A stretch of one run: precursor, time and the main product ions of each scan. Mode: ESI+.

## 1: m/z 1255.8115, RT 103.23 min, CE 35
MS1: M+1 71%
vs (over 70%): 1091.8894 | s (30 to 70%): 927.4995 1237.5670 | m (10 to 30%): 836.7094 713.4936 947.7356 1122.5006 1219.4689 1127.3905 1209.9851 1211.4604 874.8297 1070.4138 823.6640

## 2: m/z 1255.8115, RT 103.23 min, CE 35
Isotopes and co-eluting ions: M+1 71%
vs (over 70%): 1092.8446 | s (30 to 70%): 1238.4663 767.6403 870.9686 | m (10 to 30%): 770.9462 639.4921 928.7177 772.1222 824.6232 1170.3015 838.1595 899.8751 1199.1107 615.2872

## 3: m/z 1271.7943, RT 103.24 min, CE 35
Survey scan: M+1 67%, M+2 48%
vs (over 70%): 1227.5299 1253.7554 992.8435 1137.4449 1104.9609 | s (30 to 70%): 1107.6486 1256.7864 803.8497 1053.1211 989.0354 1236.7991 1173.4905 760.6375 | m (10 to 30%): 703.1587

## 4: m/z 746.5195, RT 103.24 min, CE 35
vs (over 70%): 687.7764 728.7925 574.4843 700.9171 | s (30 to 70%): 685.8394 563.2576 672.6371 727.4368 633.6690 547.7302 551.6534 423.2748 521.3697 494.3218

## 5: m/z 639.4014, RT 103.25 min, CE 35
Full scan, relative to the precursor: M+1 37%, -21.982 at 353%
vs (over 70%): 582.3835 | m (10 to 30%): 583.4706 548.4571 | w (up to 10%): 534.4346 547.5157 490.4020 476.4083

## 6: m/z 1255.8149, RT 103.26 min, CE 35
vs (over 70%): 1093.0217 1091.8794 | m (10 to 30%): 1187.5919 761.5710 389.4316 1024.1211 769.8855 1198.0692 488.2806 883.5685 1039.8384 959.7167 563.3917 963.3298

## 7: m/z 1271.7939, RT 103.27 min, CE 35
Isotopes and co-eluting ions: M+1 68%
vs (over 70%): 1095.9471 673.6084 839.3721 1107.7706 | s (30 to 70%): 1152.0574 1225.8113 1253.4375 1228.9878 980.7444 1226.7043 1097.0156 1065.6666 1193.0748 | m (10 to 30%): 926.8967

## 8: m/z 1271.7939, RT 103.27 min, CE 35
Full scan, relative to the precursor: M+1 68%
vs (over 70%): 1107.9772 778.3431 1254.8451 | s (30 to 70%): 1179.7438 1109.0125 748.7206 783.8779 1025.7668 1042.9761 | m (10 to 30%): 1100.1729 1067.9413 405.4247 1130.3168 625.2889

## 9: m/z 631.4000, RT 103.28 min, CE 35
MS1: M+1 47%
vs (over 70%): 613.4588 | s (30 to 70%): 612.6856 557.7416 | m (10 to 30%): 221.2126 449.0551 387.1298 543.4245 595.6412 335.2164 501.1511 311.3411 331.1614 349.2959 336.3743

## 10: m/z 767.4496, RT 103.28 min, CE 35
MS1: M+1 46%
vs (over 70%): 603.3687 | s (30 to 70%): 603.9816 | m (10 to 30%): 309.0202 721.4751 749.7606 709.9802 735.2234 720.6500 502.4678 642.4975 579.3995 465.3012 750.5405 | w (up to 10%): 663.7637

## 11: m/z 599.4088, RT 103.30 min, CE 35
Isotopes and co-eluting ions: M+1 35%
vs (over 70%): 221.1667 581.5652 | s (30 to 70%): 391.3680 419.4098 431.3735 507.3299 | m (10 to 30%): 387.4556 299.1898 543.4227 223.2177 365.3459 209.1480 247.1630 203.1480

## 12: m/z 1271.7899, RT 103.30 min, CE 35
vs (over 70%): 1107.9259 1064.3896 | s (30 to 70%): 1253.8330 1108.6426 845.9240 587.5258 1030.7075 655.6063 1128.9006 1184.5223 1168.9265 1211.2292 1226.1958 600.4680

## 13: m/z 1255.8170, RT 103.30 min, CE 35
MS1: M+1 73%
vs (over 70%): 1239.0283 1141.0724 1176.0032 768.9272 1198.6182 | s (30 to 70%): 1092.6420 1214.3010 824.4761 975.2108 962.9303 763.2944 1096.3735 659.6128 942.9319

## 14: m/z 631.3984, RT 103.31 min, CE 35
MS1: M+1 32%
vs (over 70%): 613.4788 | s (30 to 70%): 539.4908 | m (10 to 30%): 221.0790 612.6414 595.4678 271.2498 391.2067 387.4181 | w (up to 10%): 571.4983 549.3994 573.6011 587.7346 311.1497 327.3150

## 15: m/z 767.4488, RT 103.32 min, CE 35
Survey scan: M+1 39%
vs (over 70%): 603.3904 | s (30 to 70%): 748.6834 749.4933 735.4597 | m (10 to 30%): 653.5497 720.8314 593.2931 750.6756 739.2390 537.7609 582.5159 721.9483 471.4126 512.4981

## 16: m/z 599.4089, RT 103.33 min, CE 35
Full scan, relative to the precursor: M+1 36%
vs (over 70%): 221.1342 581.4540 | s (30 to 70%): 391.2825 431.3530 507.4724 419.3480 | m (10 to 30%): 387.4028 543.4655 299.2589 287.2289 365.3321 223.0740 209.1398 413.3608

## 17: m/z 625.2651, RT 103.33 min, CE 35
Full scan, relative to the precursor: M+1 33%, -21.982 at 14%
vs (over 70%): 538.3930 607.3982 | s (30 to 70%): 566.4805 565.3988 581.4309 | m (10 to 30%): 537.3773 521.3580 606.5936 | w (up to 10%): 580.7176 373.3216 567.6297 532.4626 564.7090 593.3781

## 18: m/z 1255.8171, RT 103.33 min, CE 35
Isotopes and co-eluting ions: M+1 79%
vs (over 70%): 1093.9634 1239.9348 | s (30 to 70%): 1238.9309 1207.9071 979.5707 882.0260 1091.7006 603.5271 1199.5698 639.5649 767.9380 671.3074 1092.9487 | m (10 to 30%): 1137.0874

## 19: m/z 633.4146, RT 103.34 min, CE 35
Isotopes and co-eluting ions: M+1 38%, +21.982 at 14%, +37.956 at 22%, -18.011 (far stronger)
vs (over 70%): 615.5855 | s (30 to 70%): 437.4372 575.5797 597.6315 | m (10 to 30%): 616.5155 573.5816 249.1945 531.6032 605.7228 600.6746 243.9231 589.5146 199.0917 383.4073

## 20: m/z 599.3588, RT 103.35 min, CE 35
vs (over 70%): 581.4706 221.1203 | s (30 to 70%): 391.2913 507.3948 431.3606 419.3857 299.2810 543.4800 | m (10 to 30%): 365.3434 387.2817 223.1489 209.0913 251.1913 413.3559

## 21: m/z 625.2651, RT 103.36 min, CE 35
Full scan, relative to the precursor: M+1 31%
vs (over 70%): 538.4421 | s (30 to 70%): 607.3938 565.3810 581.4803 566.4105 | m (10 to 30%): 521.3032 537.4304 606.5911 | w (up to 10%): 567.5657 580.7526 564.3991 547.3475

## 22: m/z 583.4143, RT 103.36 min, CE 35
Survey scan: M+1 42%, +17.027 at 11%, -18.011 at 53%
vs (over 70%): 565.5010 | s (30 to 70%): 564.5574 | m (10 to 30%): 403.3322 547.4394 525.4438 491.4722 277.2102 | w (up to 10%): 509.4456 393.2805 375.4069 524.4528 229.2589 414.4083 349.3177

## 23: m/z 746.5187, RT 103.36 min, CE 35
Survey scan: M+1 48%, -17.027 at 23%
vs (over 70%): 729.7398 | s (30 to 70%): 728.9711 585.7139 | m (10 to 30%): 689.4667 564.5961 549.5433 658.9228 547.2585 479.5740 627.5976 | w (up to 10%): 633.1865 548.4390 678.5765 687.7588

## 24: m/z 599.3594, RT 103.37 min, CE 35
vs (over 70%): 581.5485 221.1833 507.3748 | s (30 to 70%): 391.2716 387.2289 419.3971 | m (10 to 30%): 431.4186 299.2180 365.4229 413.4288 543.5765 377.2499 441.3135 203.0670

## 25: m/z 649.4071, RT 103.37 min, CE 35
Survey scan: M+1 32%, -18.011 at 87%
vs (over 70%): 589.4873 | s (30 to 70%): 592.5024 630.4050 616.4826 | m (10 to 30%): 590.5333 632.6038 631.4873 221.2541 537.3849 604.8743 613.7602 536.5158 535.4108 603.5569

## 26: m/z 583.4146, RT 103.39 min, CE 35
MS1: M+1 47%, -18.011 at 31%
vs (over 70%): 565.4527 | m (10 to 30%): 564.6601 221.0649 403.4229 277.2673 547.4609 | w (up to 10%): 509.3333 375.2921 527.5673 491.4938 207.2079 503.6782 319.2206 287.1420

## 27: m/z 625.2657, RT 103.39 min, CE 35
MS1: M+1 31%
vs (over 70%): 538.3922 607.3658 | s (30 to 70%): 581.3503 565.3735 539.3761 608.3719 | m (10 to 30%): 521.4000 566.3893 582.4888 537.5712 | w (up to 10%): 522.3173 567.3822 503.4083 593.3264

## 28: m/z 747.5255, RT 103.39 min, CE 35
vs (over 70%): 574.6192 729.4205 | s (30 to 70%): 585.5716 531.1220 689.6616 688.6968 561.5755 730.6553 457.6823 700.6979 519.1698 631.6734 728.5545 543.4424

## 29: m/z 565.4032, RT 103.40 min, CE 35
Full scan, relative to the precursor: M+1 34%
vs (over 70%): 547.4048 | s (30 to 70%): 503.4030 505.3440 506.4081 521.3112 504.3759 271.2137 | m (10 to 30%): 522.4700 491.5032 221.0463 509.3090 265.2073 357.4081 277.2848

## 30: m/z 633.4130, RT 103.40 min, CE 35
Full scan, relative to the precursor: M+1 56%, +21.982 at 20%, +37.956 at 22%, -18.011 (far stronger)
vs (over 70%): 615.5026 | m (10 to 30%): 575.4720 597.5201 325.1276 428.2332 451.4221 | w (up to 10%): 605.7433 617.5127 307.0521 245.2434 314.7189 616.6559 237.1058 222.9185

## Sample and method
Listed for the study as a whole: Petroselinum crispum, blank sample
Instrument: LTQ-FT (Thermo Fisher Scientific)
Run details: treatment: cultivation shelf grown; tissue: shoot; organism: Petroselinum crispum; cultivar: Paramount
Data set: LC-MS analysis of parsley
